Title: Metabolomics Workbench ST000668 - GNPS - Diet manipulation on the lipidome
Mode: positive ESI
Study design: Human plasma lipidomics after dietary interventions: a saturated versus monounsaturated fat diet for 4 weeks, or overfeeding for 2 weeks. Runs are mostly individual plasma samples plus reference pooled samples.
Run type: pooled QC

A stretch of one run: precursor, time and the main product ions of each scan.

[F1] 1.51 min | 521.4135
mzs = np.array([104.1079, 146.9818, 184.0732, 185.0757, 313.2732, 459.2479, 503.3311, 508.3397, 518.3209])
intensities = np.array([787, 426, 4325, 1057, 1301, 3364, 1553, 680, 10000])

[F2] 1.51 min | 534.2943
mzs = np.array([184.0726, 185.0761, 459.2490, 475.2219, 503.3300, 518.3199, 521.3416, 534.2945])
intensities = np.array([2152, 562, 621, 816, 935, 1848, 10000, 3472])

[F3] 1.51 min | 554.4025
mzs = np.array([184.0725, 459.2485, 475.2234, 496.3388, 503.3309, 518.3207, 521.3422, 534.2938])
intensities = np.array([3584, 471, 1681, 3906, 728, 1738, 10000, 6309])

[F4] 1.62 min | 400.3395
mzs = np.array([57.0786, 60.0851, 85.0293, 119.0891, 144.1037, 341.2620, 400.3397])
intensities = np.array([139, 1025, 1981, 267, 956, 679, 10000])

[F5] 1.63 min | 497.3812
mzs = np.array([104.1076, 105.1104, 124.9997, 184.0727, 185.0754, 479.3309])
intensities = np.array([1201, 438, 539, 10000, 2206, 3332])

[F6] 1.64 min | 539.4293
mzs = np.array([184.0726, 327.2014, 498.3433, 504.3445, 512.4131, 522.3527])
intensities = np.array([9292, 1038, 2563, 523, 3108, 10000])

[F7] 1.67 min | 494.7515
mzs = np.array([177.1119, 195.1210, 223.1700, 283.1743, 451.3603, 468.3863, 478.3272, 478.3900])
intensities = np.array([1030, 541, 684, 8838, 2131, 10000, 4194, 445])

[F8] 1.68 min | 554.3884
mzs = np.array([184.0727, 459.2471, 478.3283, 496.3391, 518.3204, 554.3902])
intensities = np.array([1272, 3335, 545, 10000, 4270, 750])

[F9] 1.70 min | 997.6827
mzs = np.array([415.2524, 437.2013, 459.2468, 478.2604, 496.3371, 502.3477, 518.3193, 534.2889, 583.4373, 594.3061, 600.3243, 600.4659, 997.6747])
intensities = np.array([2607, 474, 938, 416, 2321, 632, 1984, 414, 496, 3855, 967, 10000, 6816])

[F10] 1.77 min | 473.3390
mzs = np.array([133.0862, 177.1113, 195.1214, 239.1479, 363.3093, 407.3349, 424.3606, 473.3428])
intensities = np.array([443, 420, 722, 8882, 689, 4214, 7383, 10000])

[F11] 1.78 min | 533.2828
mzs = np.array([184.0725, 185.0751, 186.0766, 239.1478, 407.3351, 424.3606, 473.3426, 481.3370, 498.3418, 499.1904, 499.3457])
intensities = np.array([1777, 750, 1031, 1031, 1400, 2106, 8521, 1072, 682, 605, 10000])

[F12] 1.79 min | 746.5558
mzs = np.array([133.0853, 177.1110, 221.1366, 473.3430, 475.2196, 499.3456, 533.3392, 534.2920, 547.3297, 729.5318, 746.5591])
intensities = np.array([348, 225, 81, 183, 360, 273, 118, 1978, 1301, 125, 10000])

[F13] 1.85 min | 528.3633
mzs = np.array([184.0721, 185.0747, 186.0763, 469.2841, 504.3415, 506.3474, 522.3519, 524.3582, 528.3599])
intensities = np.array([2373, 709, 450, 420, 855, 905, 4019, 10000, 1783])

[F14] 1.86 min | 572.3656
mzs = np.array([184.0723, 371.2264, 485.2595, 544.3340, 553.4316, 554.3572, 570.3530, 570.4537, 572.3686])
intensities = np.array([2405, 3088, 3403, 4807, 437, 542, 730, 9805, 10000])

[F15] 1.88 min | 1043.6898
mzs = np.array([415.2514, 416.2539, 522.3521, 614.4799, 615.4763, 1043.6971])
intensities = np.array([971, 865, 1154, 2250, 10000, 7954])

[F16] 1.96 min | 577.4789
mzs = np.array([435.1688, 501.2357, 532.2755, 560.3085, 577.4777])
intensities = np.array([464, 1877, 416, 10000, 1249])

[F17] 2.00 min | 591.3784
mzs = np.array([327.2001, 509.4029, 526.4292, 591.3848])
intensities = np.array([4114, 764, 10000, 5986])

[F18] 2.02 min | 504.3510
mzs = np.array([184.0712, 283.1744, 443.2527, 445.2650, 465.3745, 480.3427, 482.3599, 482.4014, 502.3258])
intensities = np.array([424, 4543, 2141, 2371, 1550, 3374, 10000, 8950, 3977])

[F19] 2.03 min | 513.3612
mzs = np.array([184.0735, 185.0752, 186.0763, 283.1742, 443.2519, 445.2671, 457.1509, 465.3773, 480.3422, 482.3587, 482.4004, 495.3558, 502.3233, 504.3379, 513.3604])
intensities = np.array([1501, 999, 726, 3433, 1976, 4629, 2168, 1508, 3948, 10000, 9409, 659, 4292, 9165, 9043])

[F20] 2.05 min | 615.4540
mzs = np.array([133.0848, 177.1110, 221.1357, 371.2256, 415.2519, 416.2559, 473.2617, 532.3344, 570.3540, 570.4544, 597.4539, 598.4533])
intensities = np.array([1860, 1420, 464, 1814, 10000, 2469, 731, 1398, 575, 8706, 1354, 553])

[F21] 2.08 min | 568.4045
mzs = np.array([184.0723, 492.3417, 510.3535, 531.2730, 531.3839, 568.4081])
intensities = np.array([1224, 778, 10000, 2161, 7212, 809])

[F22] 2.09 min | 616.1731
mzs = np.array([184.0725, 492.3432, 510.3528, 531.2705, 531.3837, 568.4092, 616.1739])
intensities = np.array([945, 720, 10000, 849, 2568, 945, 2218])

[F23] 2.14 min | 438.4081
mzs = np.array([89.0610, 133.0854, 177.1112, 239.1489, 421.3509])
intensities = np.array([1069, 2510, 632, 10000, 3047])

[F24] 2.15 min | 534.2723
mzs = np.array([321.0291, 327.2006, 377.0895, 433.1528, 453.1201, 455.1349, 475.2677, 489.2147, 493.3451, 509.1830, 509.4024, 511.1962, 511.3575, 526.4299, 534.2735])
intensities = np.array([462, 3098, 1630, 10000, 457, 540, 468, 750, 460, 1803, 794, 1094, 6025, 7070, 5381])

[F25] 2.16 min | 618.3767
mzs = np.array([88.1129, 244.9970, 321.0278, 327.2009, 377.0891, 433.1522, 475.2714, 489.2149, 509.1839, 509.4023, 511.1943, 511.3570, 526.4293, 534.2722, 534.3406, 618.3770])
intensities = np.array([2957, 215, 324, 563, 829, 4670, 274, 318, 403, 222, 291, 1719, 1904, 2263, 513, 10000])

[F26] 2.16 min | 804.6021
mzs = np.array([133.0853, 433.1532, 511.3567, 526.4298, 534.2729, 591.3548, 618.3765, 618.4750, 804.6006])
intensities = np.array([471, 1310, 596, 799, 817, 984, 9985, 4424, 10000])

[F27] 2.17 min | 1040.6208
mzs = np.array([510.3542, 618.3759, 804.5991, 1040.6200])
intensities = np.array([10000, 649, 1763, 1531])

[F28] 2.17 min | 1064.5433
mzs = np.array([510.3542, 531.2723, 576.3283, 804.5984, 1040.6157])
intensities = np.array([10000, 564, 2639, 634, 2012])

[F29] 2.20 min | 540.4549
mzs = np.array([327.2896, 473.2614, 508.3731, 532.2764, 532.3356])
intensities = np.array([499, 5249, 652, 1263, 10000])

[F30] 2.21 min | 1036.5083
mzs = np.array([119.0852, 503.3040, 531.2712, 548.2972, 553.2520, 716.5478, 1036.5016])
intensities = np.array([508, 1609, 6367, 3367, 3604, 10000, 2252])

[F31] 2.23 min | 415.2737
mzs = np.array([133.0861, 151.0958, 177.1103, 195.1212, 295.1893, 301.2102, 313.2034, 331.2135, 355.2169, 355.2798, 373.2219, 377.3239, 394.3509])
intensities = np.array([597, 477, 588, 10000, 532, 688, 2361, 2593, 425, 2649, 630, 5171, 2397])

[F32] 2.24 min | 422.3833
mzs = np.array([177.1134, 195.1219, 301.2095, 313.2039, 331.2147, 355.2160, 355.2473, 355.2796, 373.2263, 373.2620, 373.2774, 377.0844, 377.2673, 377.3255, 394.3510, 415.1985, 415.2831, 422.3824])
intensities = np.array([462, 10000, 725, 5562, 5981, 920, 1367, 4102, 1172, 1401, 421, 521, 508, 7529, 3862, 474, 3176, 1636])

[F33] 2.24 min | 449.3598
mzs = np.array([177.1158, 195.1206, 301.2104, 313.2038, 321.0227, 331.2127, 336.2157, 355.2474, 355.2827, 373.2210, 373.2617, 377.2602, 377.3234, 394.3488, 415.2781, 415.3121, 422.3856, 449.3561])
intensities = np.array([588, 10000, 1150, 3953, 528, 4683, 675, 1190, 4368, 522, 1869, 1021, 8184, 3982, 3416, 1050, 1664, 1716])

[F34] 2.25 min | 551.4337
mzs = np.array([119.0846, 120.0889, 133.0649, 313.2010, 331.2158, 373.2632, 377.3247, 397.1994, 449.3632, 471.2868, 472.2873, 473.3551, 530.3601, 531.1599, 531.2719, 531.3734, 534.2898, 551.4333])
intensities = np.array([1732, 745, 1099, 860, 1104, 655, 1017, 652, 856, 2551, 945, 1215, 5391, 1160, 10000, 2913, 1578, 926])

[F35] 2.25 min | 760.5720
mzs = np.array([133.0852, 263.1267, 313.2059, 331.2136, 377.3309, 471.2816, 473.3589, 530.3610, 531.2729, 531.3760, 534.2834, 547.3261, 551.4363, 569.2285, 569.4149, 760.5759])
intensities = np.array([732, 448, 784, 692, 592, 1418, 441, 2341, 4934, 1309, 867, 516, 751, 10000, 1670, 8770])

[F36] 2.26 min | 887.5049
mzs = np.array([399.3068, 471.2818, 472.2852, 530.3591, 531.2722, 531.3700, 534.2855, 547.3287, 569.2265, 569.4182, 760.5745, 887.5126])
intensities = np.array([10000, 537, 423, 1062, 2573, 739, 658, 920, 5601, 1196, 6841, 625])

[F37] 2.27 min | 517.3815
mzs = np.array([147.0199, 165.0309, 321.0278, 377.0908, 399.3052, 433.1532, 437.1441, 489.2140, 506.2416, 506.3560, 517.3850])
intensities = np.array([688, 574, 4368, 10000, 3779, 5825, 440, 7871, 1477, 1329, 1873])

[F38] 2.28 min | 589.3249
mzs = np.array([59.0629, 263.1290, 397.1986, 411.1807, 531.2729, 546.3502, 548.3017, 576.3293, 589.3259])
intensities = np.array([2145, 748, 700, 326, 6958, 489, 482, 4409, 10000])

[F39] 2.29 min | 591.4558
mzs = np.array([397.1979, 531.2715, 576.3275, 589.3251, 589.4264, 591.4595])
intensities = np.array([477, 4346, 2651, 10000, 2147, 1996])

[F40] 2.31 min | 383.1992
mzs = np.array([57.0704, 59.0655, 83.0537, 119.0867, 121.0628, 147.0794, 147.1182, 159.0202, 161.0925, 195.0418, 215.0846, 383.1985])
intensities = np.array([688, 233, 1868, 5127, 334, 921, 1105, 1245, 771, 636, 668, 10000])

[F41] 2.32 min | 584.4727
mzs = np.array([133.0854, 177.1114, 184.0733, 371.2264, 506.3575, 524.3694, 584.4716])
intensities = np.array([1049, 547, 6787, 3118, 535, 8696, 10000])

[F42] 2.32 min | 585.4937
mzs = np.array([133.0848, 177.1113, 184.0721, 283.1739, 327.1990, 371.2259, 372.2279, 506.3579, 524.3682, 567.4470])
intensities = np.array([2136, 1485, 1850, 546, 433, 8792, 1593, 1016, 10000, 877])

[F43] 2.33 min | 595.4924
mzs = np.array([279.2302, 371.2267, 372.2312, 389.3409, 391.3556, 403.3549, 435.3469, 524.3680, 557.4531, 559.4686, 560.4677, 575.4641, 577.4797, 584.4700, 585.4740, 592.3369, 592.4586, 595.4886])
intensities = np.array([880, 3406, 1187, 479, 649, 549, 430, 3918, 3044, 1447, 1005, 1893, 2800, 10000, 7422, 1500, 5005, 2178])

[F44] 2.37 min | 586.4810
mzs = np.array([133.0861, 177.1116, 327.2007, 372.2304, 373.2321, 523.4180, 540.4446, 586.4758])
intensities = np.array([460, 440, 4263, 410, 425, 856, 10000, 2477])

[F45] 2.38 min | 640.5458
mzs = np.array([279.2318, 297.2408, 327.1997, 371.2274, 372.2289, 373.2314, 523.4214, 540.4444, 569.4514, 577.4817, 586.4776, 640.5481])
intensities = np.array([655, 401, 2842, 400, 811, 931, 829, 10000, 492, 838, 5933, 4353])

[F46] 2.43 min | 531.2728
mzs = np.array([119.0847, 133.0639, 235.1481, 263.1282, 307.1174, 311.2536, 335.2925, 342.3091, 352.3190, 397.2006, 411.1772, 428.2840, 471.3036, 472.3071, 531.2717])
intensities = np.array([9101, 2062, 422, 995, 580, 2591, 2911, 438, 3959, 876, 813, 530, 729, 4499, 10000])

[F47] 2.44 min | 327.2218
mzs = np.array([152.0563, 321.2045, 327.2258])
intensities = np.array([318, 462, 10000])

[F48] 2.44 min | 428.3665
mzs = np.array([85.0286, 321.2032, 327.0744, 327.2265, 339.2137, 357.2302, 381.2731, 411.1718, 428.3723])
intensities = np.array([1267, 1005, 942, 7944, 3069, 909, 626, 488, 10000])

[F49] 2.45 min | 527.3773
mzs = np.array([184.0726, 185.0751, 186.0766, 283.1743, 327.2255, 428.3688, 479.3921, 496.3369, 496.4156, 501.3753, 509.3684, 527.3774])
intensities = np.array([1043, 461, 461, 2888, 423, 818, 795, 1655, 5518, 10000, 461, 6826])

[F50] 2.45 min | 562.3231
mzs = np.array([146.9805, 341.3037, 487.2784, 503.2490, 546.3510, 562.3246])
intensities = np.array([500, 1129, 10000, 616, 8374, 3799])

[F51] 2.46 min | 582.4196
mzs = np.array([184.0724, 341.3052, 487.2776, 503.2511, 506.3572, 524.3689, 546.3499, 562.3235, 582.4203])
intensities = np.array([1254, 500, 4885, 729, 471, 10000, 4553, 4104, 969])

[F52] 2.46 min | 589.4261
mzs = np.array([184.0722, 487.2773, 506.3574, 524.3685, 546.3513, 562.3231, 582.4209, 589.4230])
intensities = np.array([1799, 2847, 695, 10000, 2561, 2181, 761, 2153])

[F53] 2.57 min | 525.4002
mzs = np.array([104.1077, 105.1108, 184.0731, 185.0758, 342.3074, 507.3625, 523.6958])
intensities = np.array([1508, 410, 10000, 2379, 455, 4511, 442])

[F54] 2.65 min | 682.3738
mzs = np.array([525.1790, 581.2415, 637.3041])
intensities = np.array([1593, 5951, 10000])

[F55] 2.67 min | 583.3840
mzs = np.array([219.1734, 397.1981, 531.2705, 583.3821])
intensities = np.array([10000, 437, 5415, 4431])

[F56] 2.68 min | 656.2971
mzs = np.array([527.1843, 582.2438, 583.2469, 638.3060, 639.3080])
intensities = np.array([549, 814, 3225, 484, 10000])

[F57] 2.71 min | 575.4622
mzs = np.array([184.0724, 263.1319, 397.1991, 411.1786, 419.1848, 531.2715, 533.2826, 550.3858, 553.2546])
intensities = np.array([1514, 729, 770, 500, 756, 10000, 1259, 5898, 9297])

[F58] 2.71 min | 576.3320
mzs = np.array([119.0856, 133.0644, 263.1277, 397.1986, 411.1786, 531.2731, 533.2806, 550.3860, 553.2542, 576.3304])
intensities = np.array([4431, 734, 1066, 980, 535, 10000, 527, 2708, 3591, 3110])

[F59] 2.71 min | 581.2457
mzs = np.array([119.0852, 263.1263, 397.1988, 411.1776, 525.1807, 531.2729, 550.3872, 553.2545, 576.3306, 581.2410])
intensities = np.array([493, 1014, 1211, 681, 574, 10000, 2374, 2668, 3098, 4023])

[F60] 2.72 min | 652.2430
mzs = np.array([263.1253, 393.0827, 397.2009, 411.1817, 525.1796, 531.2704, 533.2841, 550.3881, 553.2537, 575.4575, 576.3283, 581.2401, 589.3232, 635.2793])
intensities = np.array([573, 629, 1158, 623, 1185, 10000, 845, 2722, 2583, 412, 2917, 7598, 2966, 1409])
